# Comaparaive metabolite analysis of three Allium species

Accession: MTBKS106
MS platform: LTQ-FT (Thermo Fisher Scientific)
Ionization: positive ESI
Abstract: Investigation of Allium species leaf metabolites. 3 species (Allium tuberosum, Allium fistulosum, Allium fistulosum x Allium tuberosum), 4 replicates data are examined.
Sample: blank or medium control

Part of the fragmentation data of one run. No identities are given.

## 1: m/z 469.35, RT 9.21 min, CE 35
(241.14 779)
(275.00 846)
(310.10 905)
(324.52 966)
(339.19 1476)
(353.12 811)
(353.98 967)
(378.45 875)
(380.97 888)
(382.68 928)
(395.86 1543)
(406.85 1128)
(408.89 2937)
(422.78 4699)
(423.91 9813)
(424.89 1841)
(426.10 1019)
(427.96 3147)
(428.99 1495)
(440.48 2095)
(442.09 4462)
(445.52 1711)
(450.78 3874)
(451.89 2524)
(452.96 9999)
(454.04 8988)
(454.90 7177)
(460.33 2208)

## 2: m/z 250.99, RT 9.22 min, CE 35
(115.05 213)
(136.24 360)
(174.16 278)
(180.13 305)
(205.04 300)
(206.94 579)
(208.92 657)
(209.98 1263)
(223.03 639)
(227.91 280)
(232.97 6039)
(234.96 9999)
(236.02 312)
(243.14 599)
(251.09 267)

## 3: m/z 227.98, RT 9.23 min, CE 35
(81.27 333)
(85.14 231)
(87.97 842)
(100.03 446)
(102.10 909)
(116.06 693)
(128.16 412)
(134.10 460)
(135.19 592)
(158.17 752)
(165.09 788)
(166.12 793)
(171.89 759)
(182.02 417)
(184.10 759)
(185.78 884)
(186.96 9999)
(191.26 1169)
(192.03 307)
(200.29 699)
(205.07 1387)
(207.36 384)
(208.21 294)
(209.28 1261)
(210.16 1337)
(211.15 1211)
(216.29 414)
(219.33 437)

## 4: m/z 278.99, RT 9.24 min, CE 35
(148.98 788)
(193.07 1694)
(201.10 388)
(204.89 2329)
(207.01 766)
(209.11 447)
(211.14 225)
(220.92 1321)
(233.00 555)
(235.06 3508)
(236.35 594)
(237.91 9999)
(252.95 763)
(255.88 384)
(260.22 221)
(260.96 3044)
(262.94 3632)
(263.98 516)
(271.08 212)
(278.65 222)

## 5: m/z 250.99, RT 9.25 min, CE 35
(136.17 330)
(166.25 322)
(174.04 402)
(180.18 320)
(205.09 267)
(207.07 538)
(208.89 614)
(209.90 1290)
(222.85 889)
(232.94 5966)
(234.99 9999)
(243.06 325)
(250.91 433)

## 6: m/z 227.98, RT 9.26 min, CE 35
(82.94 388)
(86.41 431)
(88.10 1200)
(95.23 385)
(102.15 1310)
(116.21 788)
(132.36 433)
(134.12 399)
(135.26 1172)
(156.03 519)
(156.98 445)
(165.31 621)
(169.99 496)
(172.21 735)
(182.01 603)
(184.05 548)
(185.14 512)
(186.89 9999)
(191.34 773)
(196.16 591)
(200.17 925)
(205.04 1755)
(209.36 1032)
(210.08 1915)
(211.11 866)
(211.91 399)
(213.07 603)
(215.56 377)

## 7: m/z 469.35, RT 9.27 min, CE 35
(247.16 841)
(284.21 812)
(321.48 988)
(323.38 768)
(329.05 1171)
(347.98 717)
(352.19 944)
(353.05 1022)
(355.10 1590)
(377.40 1130)
(380.95 1272)
(422.97 1427)
(423.99 6308)
(424.70 2539)
(428.01 5395)
(428.78 1733)
(440.01 3650)
(441.20 3613)
(441.93 4282)
(444.29 987)
(445.81 2693)
(450.98 7563)
(451.69 1393)
(452.83 9999)
(453.75 7587)
(454.89 3608)
(461.87 900)
(463.62 1184)

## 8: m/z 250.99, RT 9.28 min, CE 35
(136.19 265)
(166.19 312)
(173.20 264)
(174.22 494)
(180.24 277)
(204.93 222)
(207.07 340)
(209.03 900)
(210.01 1411)
(223.04 556)
(233.01 5078)
(234.95 9999)
(235.98 417)
(243.01 745)
(250.88 895)

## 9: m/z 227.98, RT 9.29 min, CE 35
(74.16 315)
(86.24 305)
(88.18 1133)
(102.21 603)
(109.02 1126)
(116.27 410)
(121.00 430)
(128.07 370)
(130.19 480)
(134.00 356)
(165.07 596)
(166.22 417)
(172.02 501)
(181.71 387)
(183.22 315)
(184.66 1089)
(185.35 378)
(187.01 9999)
(191.11 994)
(193.19 300)
(195.17 343)
(205.05 624)
(209.20 1171)
(210.09 959)
(211.10 844)
(212.12 700)
(214.57 479)
(215.69 433)

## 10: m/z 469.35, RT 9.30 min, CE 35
(347.64 602)
(352.39 522)
(374.74 870)
(375.67 674)
(377.11 2044)
(381.05 1402)
(384.82 631)
(395.94 1479)
(399.28 919)
(407.08 579)
(407.85 568)
(422.90 7123)
(423.93 9999)
(424.97 2810)
(425.80 751)
(427.93 9818)
(429.10 712)
(433.85 744)
(439.51 1222)
(441.79 6591)
(446.47 695)
(450.81 5922)
(453.26 9413)
(454.17 4001)
(454.91 4687)
(458.54 1581)
(467.39 1092)
(468.99 704)

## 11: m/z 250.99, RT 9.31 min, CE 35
(136.20 377)
(166.23 277)
(173.17 238)
(174.08 309)
(175.10 330)
(180.06 218)
(205.13 271)
(207.09 234)
(208.40 261)
(209.13 485)
(210.05 1178)
(222.96 692)
(233.04 5571)
(234.91 9999)
(235.99 287)
(241.12 221)
(243.34 342)
(250.92 424)

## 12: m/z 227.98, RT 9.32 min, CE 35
(88.21 327)
(89.07 251)
(95.30 243)
(97.03 327)
(102.25 610)
(109.17 265)
(111.25 269)
(128.23 248)
(130.22 356)
(135.21 888)
(149.21 392)
(156.15 334)
(166.12 393)
(171.22 482)
(172.20 410)
(182.04 273)
(183.48 618)
(187.01 9999)
(191.20 317)
(192.32 240)
(198.17 249)
(200.05 950)
(204.67 687)
(209.14 1034)
(210.13 870)
(211.12 253)
(211.99 379)
(220.85 298)

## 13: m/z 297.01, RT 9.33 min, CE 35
(223.07 223)
(250.42 634)
(251.20 768)
(255.99 1120)
(264.10 227)
(276.07 218)
(278.70 549)
(279.37 605)
(281.05 9999)
(282.20 358)
(287.99 381)
(288.86 338)

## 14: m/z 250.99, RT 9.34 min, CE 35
(136.15 533)
(166.04 224)
(173.44 355)
(174.30 569)
(180.23 459)
(205.07 353)
(207.04 508)
(208.95 881)
(210.00 1587)
(222.92 1203)
(228.00 294)
(232.91 6025)
(234.90 9999)
(235.90 424)
(242.23 260)
(243.03 851)
(243.71 306)
(250.91 428)

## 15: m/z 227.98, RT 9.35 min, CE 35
(71.18 264)
(88.12 585)
(95.17 688)
(102.21 778)
(109.27 259)
(116.12 874)
(121.22 503)
(122.23 373)
(145.27 347)
(151.23 244)
(154.21 312)
(164.85 266)
(171.20 306)
(180.13 263)
(181.66 500)
(183.99 457)
(185.09 486)
(187.03 9999)
(191.15 893)
(199.84 1284)
(204.84 522)
(207.46 1167)
(209.03 1295)
(210.15 741)
(210.94 405)
(211.86 737)
(218.47 402)
(219.79 340)

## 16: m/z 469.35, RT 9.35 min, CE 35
(215.89 796)
(242.25 1189)
(294.14 969)
(325.13 1723)
(339.97 1136)
(342.62 967)
(352.04 1512)
(353.01 1261)
(355.65 1321)
(372.72 744)
(377.20 1134)
(387.53 1017)
(400.98 2047)
(403.00 876)
(405.51 1005)
(422.85 4777)
(423.90 5898)
(425.56 1350)
(427.97 5165)
(433.95 879)
(438.75 817)
(440.82 1755)
(441.85 1329)
(445.41 1099)
(451.07 9999)
(453.05 8817)
(453.97 9804)
(454.92 9091)

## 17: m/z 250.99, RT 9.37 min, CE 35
(136.13 429)
(173.25 226)
(174.22 495)
(180.14 361)
(207.03 600)
(209.02 660)
(209.93 992)
(223.00 847)
(232.96 5024)
(234.93 9999)
(236.04 215)
(243.35 487)
(250.93 534)

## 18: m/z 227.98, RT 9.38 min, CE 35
(71.11 516)
(74.11 507)
(83.24 350)
(86.24 712)
(88.11 1025)
(95.12 994)
(102.22 923)
(109.18 640)
(116.12 738)
(121.10 463)
(126.30 323)
(128.15 486)
(157.29 409)
(166.12 1093)
(169.53 324)
(184.09 644)
(185.24 360)
(186.28 773)
(187.00 9999)
(191.34 846)
(194.99 900)
(199.37 445)
(200.09 967)
(204.81 875)
(209.16 942)
(210.01 2425)
(210.94 332)
(212.23 1492)

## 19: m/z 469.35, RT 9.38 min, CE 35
(324.35 745)
(353.07 741)
(354.86 796)
(355.81 685)
(368.20 814)
(379.87 1499)
(382.12 1561)
(385.37 694)
(395.01 1402)
(407.71 624)
(409.90 931)
(423.02 8027)
(424.10 9149)
(425.25 1040)
(426.32 1481)
(428.06 1205)
(432.85 1326)
(439.84 693)
(440.73 4401)
(441.95 3901)
(446.70 1377)
(449.04 1726)
(451.09 2649)
(451.87 1276)
(453.07 8739)
(453.92 9999)
(454.96 3464)
(464.94 1839)

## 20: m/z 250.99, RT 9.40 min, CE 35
(136.19 469)
(166.16 258)
(173.00 291)
(174.13 569)
(180.13 518)
(205.12 292)
(207.11 342)
(208.99 518)
(210.02 937)
(223.08 422)
(224.15 241)
(232.93 5546)
(234.94 9999)
(235.95 326)
(243.16 540)
(250.84 427)

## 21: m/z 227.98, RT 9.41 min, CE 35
(71.29 874)
(88.22 808)
(95.23 1529)
(102.19 1328)
(108.98 1009)
(130.42 749)
(133.03 777)
(134.22 1323)
(135.20 1215)
(158.34 596)
(165.22 1097)
(166.29 897)
(170.13 611)
(171.27 615)
(172.05 1257)
(175.32 715)
(182.00 886)
(184.14 1609)
(186.98 9999)
(191.27 2883)
(192.30 591)
(200.05 953)
(205.00 798)
(209.06 1864)
(210.09 1456)
(211.12 826)
(216.22 733)
(220.30 927)

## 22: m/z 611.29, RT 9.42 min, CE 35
(174.02 304)
(193.12 210)
(195.09 1224)
(196.03 727)
(224.23 239)
(236.08 715)
(237.21 318)
(365.29 616)
(366.23 916)
(367.23 256)
(368.19 831)
(369.21 878)
(381.33 215)
(397.26 4355)
(398.22 9189)
(399.19 2130)
(405.36 249)
(435.48 248)
(436.24 691)
(437.23 1183)
(438.23 347)
(448.16 4567)
(449.21 9999)
(450.20 2248)
(578.28 3110)
(579.33 635)
(592.26 409)
(593.14 567)

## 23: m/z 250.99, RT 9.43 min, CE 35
(136.21 498)
(173.18 267)
(174.08 354)
(180.15 495)
(205.08 289)
(207.00 406)
(208.48 240)
(209.19 575)
(210.01 540)
(222.98 620)
(233.00 6059)
(234.98 9999)
(236.10 312)
(241.07 230)
(243.12 710)
(250.99 680)

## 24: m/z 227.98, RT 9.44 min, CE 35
(88.15 1221)
(102.15 958)
(109.21 324)
(116.13 612)
(128.30 347)
(130.24 486)
(135.24 345)
(142.06 353)
(149.16 357)
(157.11 376)
(165.27 393)
(166.24 323)
(171.85 355)
(172.69 365)
(180.11 301)
(182.11 329)
(184.02 585)
(185.18 403)
(186.84 9999)
(190.06 545)
(192.24 317)
(195.10 294)
(199.50 610)
(205.11 698)
(207.18 527)
(209.39 1595)
(210.24 979)
(211.08 1071)

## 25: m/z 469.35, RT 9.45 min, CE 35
(163.25 923)
(242.20 1544)
(273.76 1174)
(325.04 1248)
(353.13 1169)
(367.95 1930)
(377.13 1034)
(379.87 1177)
(383.13 1542)
(398.72 1100)
(406.17 1064)
(412.83 1387)
(414.33 1473)
(422.96 6948)
(424.01 7958)
(425.95 1077)
(426.87 976)
(428.18 2286)
(433.15 2318)
(437.26 1648)
(440.36 2215)
(441.94 2951)
(445.58 1645)
(451.29 3152)
(452.51 1588)
(453.32 9999)
(454.10 7128)
(455.03 9701)

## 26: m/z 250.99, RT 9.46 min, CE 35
(136.15 579)
(166.12 216)
(174.13 397)
(180.13 459)
(205.06 312)
(207.11 493)
(208.89 671)
(210.00 528)
(223.00 831)
(233.03 5688)
(234.95 9999)
(235.88 307)
(243.09 331)
(250.85 593)

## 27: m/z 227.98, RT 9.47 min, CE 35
(88.22 1122)
(95.16 854)
(100.23 563)
(102.22 1422)
(109.21 1214)
(116.22 2103)
(130.02 830)
(135.26 600)
(144.24 542)
(149.09 673)
(166.13 1003)
(168.91 601)
(172.12 756)
(173.03 555)
(181.98 1015)
(184.03 1814)
(186.42 618)
(187.03 9999)
(191.33 1991)
(193.10 1112)
(195.30 492)
(200.11 1937)
(204.65 1183)
(209.30 1125)
(210.15 2898)
(212.14 1031)
(216.41 659)
(220.09 1459)

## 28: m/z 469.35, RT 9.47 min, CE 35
(325.99 424)
(338.24 534)
(352.10 391)
(376.04 473)
(379.97 372)
(381.15 573)
(385.07 946)
(395.18 538)
(408.21 1778)
(410.15 753)
(410.83 1836)
(423.08 2966)
(424.01 9999)
(424.63 399)
(426.14 1124)
(427.87 6523)
(432.74 2401)
(435.45 630)
(440.76 1056)
(441.72 2109)
(447.25 457)
(448.97 664)
(451.18 1197)
(453.01 8197)
(454.08 8588)
(454.96 7236)
(460.70 570)
(469.16 1490)

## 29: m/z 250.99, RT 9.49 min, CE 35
(136.28 376)
(166.16 206)
(174.09 249)
(180.16 573)
(205.09 430)
(207.07 381)
(209.18 668)
(210.08 467)
(223.07 483)
(228.12 241)
(232.92 6049)
(234.96 9999)
(235.90 325)
(242.98 462)
(243.68 227)
(250.95 408)

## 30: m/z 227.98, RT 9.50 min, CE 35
(69.20 311)
(85.20 307)
(88.16 427)
(97.14 238)
(102.10 843)
(109.34 252)
(116.07 316)
(121.07 237)
(128.19 262)
(135.12 301)
(136.29 283)
(145.17 223)
(157.01 260)
(165.17 446)
(166.15 648)
(170.28 638)
(184.01 558)
(187.00 9999)
(192.27 303)
(200.23 806)
(205.05 770)
(207.01 311)
(209.33 1802)
(210.09 745)
(211.01 231)
(212.21 482)
(214.45 242)
(219.56 648)

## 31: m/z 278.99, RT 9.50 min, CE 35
(149.12 487)
(193.11 3064)
(201.11 456)
(204.88 2112)
(207.08 532)
(209.07 427)
(221.10 1205)
(233.17 1166)
(235.03 4013)
(236.07 321)
(237.80 9999)
(250.90 693)
(252.98 810)
(255.62 1311)
(260.12 252)
(261.01 2370)
(262.98 4216)
(264.00 216)
(269.52 252)
(278.64 208)

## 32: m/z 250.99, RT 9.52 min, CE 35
(136.17 444)
(173.27 483)
(174.15 637)
(180.12 256)
(204.97 283)
(207.08 512)
(208.84 710)
(209.98 545)
(223.06 743)
(232.91 7021)
(234.98 9999)
(236.01 454)
(241.21 283)
(243.23 319)
(250.89 627)

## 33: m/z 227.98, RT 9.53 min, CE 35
(81.10 281)
(88.21 1108)
(95.12 394)
(102.16 615)
(109.32 465)
(116.21 377)
(121.10 1304)
(128.23 478)
(130.28 528)
(133.24 374)
(135.22 483)
(142.11 354)
(144.23 304)
(155.21 316)
(158.94 325)
(165.22 295)
(170.08 273)
(177.09 499)
(182.10 275)
(184.20 590)
(186.98 9999)
(191.33 955)
(200.08 675)
(204.99 1021)
(207.36 391)
(208.21 328)
(209.16 1802)
(210.05 1938)

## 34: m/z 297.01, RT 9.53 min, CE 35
(223.07 307)
(250.47 488)
(251.14 895)
(255.92 913)
(269.04 215)
(279.04 1053)
(281.07 9999)
(282.11 204)
(287.83 243)
(288.85 273)

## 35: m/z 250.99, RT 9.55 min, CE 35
(136.17 541)
(165.96 223)
(173.17 231)
(174.15 477)
(180.18 365)
(207.05 349)
(209.15 601)
(209.94 577)
(222.93 818)
(232.97 6005)
(234.95 9999)
(235.96 394)
(243.13 629)
(250.79 657)

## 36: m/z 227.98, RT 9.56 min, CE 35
(88.13 934)
(95.19 259)
(102.16 514)
(109.20 396)
(116.11 784)
(130.18 605)
(133.06 423)
(135.14 298)
(139.17 322)
(144.03 251)
(171.09 291)
(177.39 309)
(182.20 596)
(184.15 1037)
(185.10 1035)
(186.91 9999)
(190.09 309)
(191.15 456)
(195.13 261)
(200.04 829)
(204.84 879)
(206.72 258)
(208.02 301)
(209.24 1979)
(210.16 1289)
(212.00 233)
(213.90 251)
(215.83 251)

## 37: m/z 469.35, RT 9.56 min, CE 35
(283.05 1029)
(310.64 1365)
(331.10 959)
(340.12 897)
(378.82 1388)
(379.94 1181)
(381.74 2187)
(389.17 908)
(395.11 2333)
(395.99 2978)
(397.31 769)
(407.95 955)
(409.14 1484)
(412.94 1178)
(422.89 6225)
(424.06 9999)
(425.08 1693)
(426.07 3049)
(427.99 4785)
(432.57 1277)
(433.28 1842)
(446.73 2043)
(450.91 4121)
(451.82 1979)
(452.97 9599)
(453.81 3645)
(454.78 9525)
(468.96 1077)

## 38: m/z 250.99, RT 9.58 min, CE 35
(136.07 738)
(174.05 351)
(180.18 379)
(205.06 274)
(207.13 487)
(209.10 506)
(210.02 749)
(223.04 616)
(226.92 234)
(232.47 608)
(233.09 5698)
(234.94 9999)
(236.07 360)
(241.07 204)
(243.31 289)
(251.09 590)

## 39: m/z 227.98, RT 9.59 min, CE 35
(85.96 368)
(88.11 752)
(102.21 510)
(109.14 514)
(113.28 272)
(116.17 670)
(121.28 436)
(123.22 346)
(128.00 519)
(135.23 329)
(165.97 365)
(168.12 322)
(171.41 256)
(182.11 336)
(184.39 1039)
(185.44 387)
(187.00 9999)
(190.03 297)
(193.26 499)
(197.18 271)
(198.10 324)
(199.97 645)
(205.01 682)
(208.14 365)
(209.18 663)
(210.04 1726)
(211.18 762)
(213.20 332)

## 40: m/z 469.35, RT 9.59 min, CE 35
(216.15 341)
(324.21 393)
(335.32 768)
(353.15 539)
(354.88 668)
(381.17 689)
(386.02 555)
(395.69 1019)
(407.78 1615)
(413.93 2245)
(422.92 4145)
(423.94 7909)
(424.90 1485)
(426.06 1221)
(427.67 2966)
(428.36 2033)
(438.77 965)
(440.87 335)
(441.88 914)
(444.16 788)
(446.71 343)
(449.02 375)
(450.88 1723)
(451.92 590)
(453.07 3503)
(453.87 9999)
(454.84 6757)
(460.66 1067)

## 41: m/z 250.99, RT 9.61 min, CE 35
(136.27 568)
(166.17 506)
(173.27 329)
(174.20 459)
(180.20 388)
(205.08 340)
(206.86 310)
(208.96 467)
(210.00 529)
(223.07 547)
(232.95 6508)
(234.98 9999)
(236.07 358)
(243.05 575)
(243.72 352)
(250.87 674)

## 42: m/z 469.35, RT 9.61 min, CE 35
(276.10 1238)
(303.40 1629)
(324.10 1070)
(353.29 1102)
(354.15 893)
(358.94 834)
(371.11 754)
(395.92 3444)
(399.91 2252)
(408.75 1960)
(409.68 3388)
(410.92 967)
(414.82 1101)
(423.13 3559)
(424.04 9999)
(425.13 1592)
(426.16 1267)
(427.86 5278)
(436.11 777)
(440.40 1584)
(441.42 6386)
(442.07 1433)
(445.52 1455)
(450.68 3066)
(451.79 2900)
(453.27 8861)
(454.10 6323)
(455.03 7836)

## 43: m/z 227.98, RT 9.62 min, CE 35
(88.12 417)
(95.30 567)
(102.19 582)
(116.25 538)
(128.21 325)
(130.34 555)
(132.96 230)
(135.23 318)
(149.06 254)
(165.02 292)
(166.17 730)
(172.68 283)
(182.10 558)
(184.15 1175)
(185.93 914)
(187.00 9999)
(190.02 242)
(191.39 553)
(199.04 489)
(200.12 842)
(204.84 734)
(207.78 435)
(209.40 483)
(210.08 653)
(211.20 698)
(213.40 279)
(222.90 320)
(227.92 325)

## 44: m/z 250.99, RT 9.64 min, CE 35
(136.18 427)
(174.15 808)
(180.09 361)
(205.01 298)
(207.10 482)
(209.08 498)
(210.02 633)
(222.96 765)
(232.36 594)
(233.03 7040)
(234.88 9999)
(236.07 442)
(243.13 766)
(250.84 529)

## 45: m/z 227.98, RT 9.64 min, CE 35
(74.12 331)
(84.87 371)
(88.07 945)
(102.11 961)
(109.16 463)
(116.32 553)
(128.27 344)
(129.22 503)
(130.25 859)
(153.16 357)
(165.17 413)
(172.12 514)
(175.40 333)
(181.80 426)
(184.05 961)
(186.24 992)
(187.03 9999)
(191.23 477)
(199.58 973)
(200.19 991)
(205.05 404)
(207.23 475)
(209.35 1306)
(210.19 1334)
(211.20 553)
(212.10 450)
(220.86 323)
(227.94 333)

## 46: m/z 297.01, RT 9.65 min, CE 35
(250.46 756)
(251.11 795)
(256.00 660)
(258.48 200)
(278.95 1130)
(281.07 9999)
(287.70 501)

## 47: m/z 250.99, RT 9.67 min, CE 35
(136.10 339)
(166.21 206)
(173.21 226)
(174.21 528)
(180.15 259)
(204.93 456)
(207.08 487)
(209.06 395)
(209.99 414)
(222.90 876)
(226.98 221)
(232.93 5698)
(234.92 9999)
(236.07 449)
(243.28 493)
(250.78 583)

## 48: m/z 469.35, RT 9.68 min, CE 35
(294.09 534)
(333.82 711)
(354.94 433)
(356.79 723)
(370.91 517)
(376.98 1589)
(392.51 713)
(395.03 2634)
(396.18 970)
(397.91 610)
(404.99 638)
(409.22 2420)
(410.04 1293)
(413.25 2163)
(422.99 8813)
(424.03 4980)
(424.93 2230)
(425.85 771)
(427.86 4450)
(428.55 466)
(433.37 942)
(440.69 1683)
(441.68 6655)
(450.89 2291)
(451.78 728)
(452.95 9999)
(453.93 5693)
(455.01 8241)

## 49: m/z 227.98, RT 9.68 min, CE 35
(86.13 489)
(88.24 688)
(95.25 406)
(102.17 908)
(109.27 218)
(116.10 392)
(132.83 296)
(134.88 387)
(144.00 387)
(149.13 331)
(165.18 457)
(172.13 324)
(182.06 215)
(184.07 649)
(185.06 555)
(186.17 453)
(187.04 9999)
(196.17 287)
(198.01 213)
(199.13 522)
(199.98 388)
(204.85 333)
(207.01 336)
(207.62 339)
(209.12 403)
(209.99 1678)
(210.97 230)
(212.10 232)

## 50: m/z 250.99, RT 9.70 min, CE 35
(136.21 452)
(166.08 251)
(174.09 547)
(180.04 449)
(205.10 376)
(207.03 465)
(208.89 730)
(209.99 652)
(222.94 773)
(232.98 6547)
(234.96 9999)
(243.03 736)
(243.74 328)
(250.78 430)

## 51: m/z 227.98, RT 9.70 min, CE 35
(86.18 393)
(88.20 1032)
(95.32 277)
(102.23 659)
(109.24 797)
(116.12 399)
(128.24 424)
(134.10 278)
(139.14 494)
(155.96 284)
(157.22 359)
(164.98 703)
(169.92 338)
(171.14 652)
(172.07 324)
(182.07 690)
(184.07 530)
(185.14 323)
(186.89 9999)
(191.36 831)
(198.26 573)
(199.93 803)
(205.04 310)
(206.37 334)
(209.22 1539)
(210.20 968)
(218.79 283)
(220.52 280)
